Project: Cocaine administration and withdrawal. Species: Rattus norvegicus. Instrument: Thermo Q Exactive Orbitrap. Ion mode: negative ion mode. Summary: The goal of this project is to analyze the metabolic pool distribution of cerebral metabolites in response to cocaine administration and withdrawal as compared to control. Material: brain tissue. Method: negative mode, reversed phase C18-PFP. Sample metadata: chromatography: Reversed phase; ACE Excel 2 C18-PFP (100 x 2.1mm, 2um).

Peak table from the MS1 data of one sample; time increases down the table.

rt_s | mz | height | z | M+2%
246 | 271.2 | 1.5e4 | - | -
246 | 983.5 | 7.2e3 | - | -
246 | 313.2 | 6.3e3 | - | -
246 | 531.3 | 3.3e4 | 1 | 16
246 | 593.0 | 8.7e3 | - | -
246 | 637.2 | 7.2e3 | 1 | -
246 | 571.2 | 5.4e3 | - | -
247 | 321.1 | 9.3e3 | 1 | -
247 | 274.1 | 2.2e4 | 1 | -
247 | 932.3 | 6.9e3 | 1 | -
247 | 328.2 | 5.9e3 | - | -
248 | 614.9 | 1.7e4 | 1 | -
248 | 141.1 | 1.4e4 | - | -
248 | 837.4 | 7.0e3 | - | -
248 | 767.5 | 5.7e3 | - | -
248 | 793.1 | 5.7e3 | - | -
248 | 442.3 | 5.6e3 | - | -
248 | 594.3 | 2.4e4 | 1 | 12
248 | 939.3 | 1.5e4 | - | -
248 | 305.3 | 1.3e4 | - | -
248 | 296.5 | 1.1e4 | - | -
248 | 905.8 | 1.0e4 | 1 | -
248 | 616.3 | 1.0e4 | 1 | -
248 | 297.2 | 6.0e3 | - | -
248 | 388.7 | 5.8e3 | - | -
248 | 950.1 | 5.8e3 | - | -
249 | 939.8 | 1.0e4 | - | -
249 | 294.1 | 7.3e3 | - | -
249 | 958.4 | 5.7e3 | - | -
249 | 544.3 | 5.6e3 | 1 | -
249 | 332.2 | 5.5e3 | - | -
249 | 917.2 | 5.4e3 | - | -
249 | 916.7 | 9.7e3 | - | -
250 | 410.3 | 1.9e4 | 1 | -
250 | 557.3 | 6.0e3 | - | -
250 | 437.2 | 1.0e4 | - | -
250 | 466.3 | 8.3e3 | 1 | -
250 | 253.1 | 6.2e3 | 1 | -
250 | 528.4 | 6.2e3 | - | -
251 | 791.4 | 2.6e4 | - | -
251 | 480.8 | 1.1e4 | - | -
251 | 809.2 | 1.0e4 | 1 | -
251 | 792.1 | 9.3e3 | - | -
251 | 250.4 | 6.5e3 | - | -
251 | 831.3 | 5.9e3 | 1 | -
251 | 521.3 | 5.4e3 | - | -
251 | 281.2 | 8.9e3 | - | -
251 | 589.4 | 5.7e3 | - | -
252 | 471.4 | 1.9e4 | 1 | 20
252 | 539.2 | 8.1e3 | 1 | -
252 | 279.1 | 6.8e3 | - | -
252 | 235.3 | 6.2e3 | - | -
252 | 493.3 | 6.1e3 | - | -
252 | 257.2 | 5.9e3 | 1 | -
253 | 385.1 | 2.9e4 | 1 | 17
253 | 446.3 | 3.2e4 | 1 | 12
254 | 307.2 | 8.3e3 | - | -
254 | 596.3 | 7.9e3 | 1 | 23
254 | 414.3 | 2.3e4 | - | -
255 | 436.3 | 6.3e3 | - | -
255 | 295.2 | 6.1e3 | - | -
255 | 310.2 | 5.8e3 | - | -
255 | 413.3 | 1.3e4 | - | -
255 | 417.3 | 9.6e3 | - | -
256 | 348.2 | 8.1e3 | - | -
256 | 948.3 | 5.7e3 | - | -
257 | 431.3 | 1.2e4 | 1 | -
257 | 987.1 | 7.5e3 | - | -
257 | 393.2 | 1.9e4 | 1 | -
258 | 434.1 | 1.7e4 | 1 | -
258 | 456.3 | 8.7e3 | - | -
258 | 357.4 | 5.3e3 | - | -
258 | 571.3 | 9.2e3 | 1 | -
258 | 274.3 | 6.9e3 | - | -
259 | 549.5 | 3.8e4 | 1 | 9
259 | 283.3 | 1.6e4 | - | -
259 | 347.3 | 1.1e4 | - | -
259 | 471.3 | 9.5e3 | 1 | -
259 | 378.4 | 5.5e3 | - | -
259 | 299.2 | 1.2e4 | 1 | -
259 | 596.3 | 6.2e3 | - | -
259 | 404.3 | 6.0e3 | - | -
260 | 395.3 | 3.2e4 | - | -
260 | 314.1 | 1.6e4 | 1 | -
260 | 487.4 | 1.5e4 | 1 | -
260 | 509.3 | 7.3e3 | - | -
260 | 336.2 | 8.3e3 | - | -
260 | 397.3 | 7.9e3 | 1 | -
261 | 423.3 | 1.7e4 | - | -
261 | 410.3 | 1.0e4 | 1 | -
261 | 744.9 | 2.9e4 | 1 | -
261 | 252.1 | 1.0e4 | - | -
261 | 227.2 | 9.1e3 | - | -
261 | 360.2 | 5.7e3 | 1 | -
262 | 351.3 | 1.0e4 | 1 | -
262 | 342.1 | 7.8e3 | - | -
262 | 345.3 | 6.1e3 | - | -
262 | 329.2 | 5.9e3 | - | -
262 | 226.1 | 1.3e4 | - | -
262 | 281.3 | 1.2e4 | - | -
